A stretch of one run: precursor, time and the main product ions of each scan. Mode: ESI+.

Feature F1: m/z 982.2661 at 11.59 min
223.047 (15%), 225.024 (6%), 239.079 (6%), 266.985 (4%), 281.036 (13%), 284.996 (7%), 297.072 (13%), 299.050 (34%), 300.049 (12%), 301.048 (8%), 341.008 (8%), 355.060 (100%), 356.061 (35%), 357.058 (22%), 358.061 (6%), 359.019 (29%), 360.019 (9%), 361.018 (8%), 371.093 (50%), 372.095 (22%), 373.087 (8%), 415.030 (5%), 429.082 (35%), 430.088 (13%), 431.084 (10%), 445.114 (17%), 446.114 (7%), 447.109 (5%)

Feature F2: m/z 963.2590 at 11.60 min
147.040 (16%), 149.020 (27%), 167.032 (25%), 221.067 (29%), 225.025 (45%), 239.078 (69%), 240.078 (14%), 281.038 (33%), 282.038 (11%), 284.996 (15%), 295.090 (11%), 299.050 (100%), 300.049 (26%), 301.048 (15%), 341.009 (24%), 344.966 (10%), 355.061 (83%), 356.062 (29%), 357.058 (14%), 359.020 (80%), 360.020 (21%), 361.017 (16%), 415.031 (38%), 416.029 (12%), 429.082 (49%), 430.083 (24%), 431.083 (11%), 503.103 (15%)

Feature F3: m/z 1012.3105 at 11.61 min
221.066 (5%), 223.047 (10%), 225.026 (6%), 237.063 (57%), 238.063 (12%), 239.076 (9%), 281.038 (11%), 284.996 (11%), 297.070 (6%), 299.050 (31%), 300.049 (9%), 341.008 (8%), 355.061 (100%), 356.062 (33%), 357.059 (20%), 359.020 (34%), 360.020 (11%), 361.017 (8%), 371.093 (38%), 372.094 (13%), 373.087 (8%), 415.031 (8%), 429.082 (40%), 430.083 (15%), 431.083 (9%), 445.115 (17%), 446.117 (7%), 503.105 (9%)

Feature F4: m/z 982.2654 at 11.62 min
167.032 (6%), 223.045 (15%), 225.028 (6%), 237.063 (5%), 281.040 (11%), 284.995 (16%), 297.070 (8%), 298.072 (5%), 299.049 (43%), 300.049 (10%), 341.010 (11%), 355.061 (100%), 356.061 (38%), 357.057 (21%), 359.019 (33%), 360.020 (11%), 361.019 (9%), 371.093 (63%), 372.094 (21%), 373.091 (14%), 374.079 (5%), 415.031 (6%), 429.084 (40%), 430.084 (16%), 431.081 (10%), 445.117 (27%), 446.116 (12%), 503.102 (6%)

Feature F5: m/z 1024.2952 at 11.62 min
149.019 (21%), 167.034 (22%), 221.067 (24%), 222.069 (11%), 225.028 (27%), 226.023 (11%), 239.078 (66%), 281.038 (32%), 282.040 (11%), 295.093 (14%), 299.049 (93%), 300.051 (14%), 301.047 (15%), 341.011 (24%), 355.062 (100%), 356.063 (43%), 357.059 (18%), 359.020 (58%), 360.019 (24%), 361.019 (20%), 371.100 (10%), 415.031 (24%), 416.032 (15%), 429.083 (71%), 430.083 (30%), 431.082 (18%), 503.101 (27%), 505.102 (13%)

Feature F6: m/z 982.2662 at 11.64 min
149.020 (5%), 223.046 (20%), 224.047 (5%), 225.027 (8%), 239.079 (5%), 281.037 (6%), 284.997 (11%), 297.070 (9%), 299.049 (35%), 300.051 (10%), 301.044 (6%), 341.007 (12%), 355.060 (100%), 356.061 (45%), 357.061 (19%), 359.021 (25%), 360.018 (10%), 361.017 (6%), 371.092 (52%), 372.091 (17%), 373.089 (11%), 415.030 (7%), 429.082 (33%), 430.085 (12%), 431.085 (9%), 445.116 (16%), 446.117 (12%), 447.112 (5%)

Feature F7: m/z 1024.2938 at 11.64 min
147.041 (19%), 149.020 (24%), 167.033 (29%), 221.067 (27%), 225.026 (34%), 239.079 (71%), 240.080 (17%), 281.038 (25%), 282.036 (15%), 284.996 (12%), 295.091 (12%), 299.048 (84%), 300.050 (31%), 301.047 (21%), 341.007 (20%), 355.060 (100%), 356.060 (27%), 357.058 (20%), 359.019 (58%), 360.024 (19%), 361.014 (12%), 415.030 (25%), 416.029 (13%), 429.083 (78%), 430.084 (39%), 431.083 (14%), 503.106 (19%), 1021.436 (12%)

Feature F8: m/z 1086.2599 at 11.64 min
447.090 (8%), 449.092 (7%), 467.098 (35%), 469.097 (9%), 521.105 (34%), 522.105 (17%), 523.103 (15%), 524.103 (6%), 541.120 (28%), 542.124 (21%), 543.117 (24%), 544.122 (10%), 595.129 (17%), 596.130 (8%), 597.131 (10%), 615.141 (21%), 616.140 (11%), 617.142 (8%), 618.141 (5%), 1017.269 (96%), 1018.266 (100%), 1019.268 (78%), 1020.271 (43%), 1021.266 (30%), 1022.268 (8%), 1023.277 (7%), 1039.264 (7%), 1082.249 (6%)

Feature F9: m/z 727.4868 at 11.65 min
359.019 (3%), 660.609 (4%), 662.605 (4%), 724.595 (3%), 725.609 (4%), 725.685 (3%), 727.486 (100%)

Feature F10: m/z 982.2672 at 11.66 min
167.031 (9%), 221.066 (4%), 223.048 (21%), 224.045 (6%), 225.026 (6%), 281.038 (10%), 284.996 (15%), 297.069 (14%), 299.050 (37%), 300.050 (13%), 301.050 (6%), 341.006 (7%), 355.062 (100%), 356.062 (32%), 357.058 (17%), 359.020 (27%), 360.021 (12%), 361.020 (8%), 371.092 (50%), 372.093 (20%), 373.088 (10%), 415.030 (4%), 429.082 (40%), 430.085 (14%), 431.083 (9%), 445.113 (19%), 446.114 (7%), 447.108 (5%)

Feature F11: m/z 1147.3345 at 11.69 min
223.047 (11%), 225.021 (6%), 239.078 (8%), 281.037 (12%), 284.997 (14%), 285.999 (5%), 297.073 (10%), 299.049 (41%), 300.049 (6%), 341.010 (8%), 355.061 (100%), 356.061 (40%), 357.058 (22%), 358.057 (7%), 359.021 (34%), 360.017 (10%), 361.017 (9%), 371.092 (64%), 372.094 (18%), 373.083 (12%), 415.030 (8%), 416.029 (5%), 429.083 (47%), 430.085 (17%), 431.080 (14%), 445.115 (26%), 446.115 (10%), 503.104 (9%)

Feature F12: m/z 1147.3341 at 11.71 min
223.047 (5%), 225.025 (7%), 266.985 (7%), 281.038 (8%), 284.995 (14%), 297.070 (7%), 299.048 (34%), 300.049 (7%), 301.051 (8%), 341.009 (10%), 355.061 (100%), 356.060 (30%), 357.059 (19%), 358.056 (8%), 359.020 (37%), 360.019 (13%), 361.021 (6%), 371.094 (49%), 372.094 (18%), 373.090 (11%), 415.030 (6%), 429.084 (37%), 430.080 (11%), 431.081 (12%), 445.114 (19%), 446.118 (9%), 447.110 (6%), 503.108 (7%)

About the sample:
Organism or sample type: Cyanobacteria
Acquired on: maXis
Study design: Cyanobacteria crude extracts and solid-phase extraction (SPE) fractions were analysed by LC-MS/MS for molecular networking. The runs include extracts, fractions, pooled QC and methanol blanks, with no designed comparison between conditions.
Method: C18 reversed phase, ESI, maXis Q-TOF
Dataset: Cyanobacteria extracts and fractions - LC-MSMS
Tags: Cyanobacteria
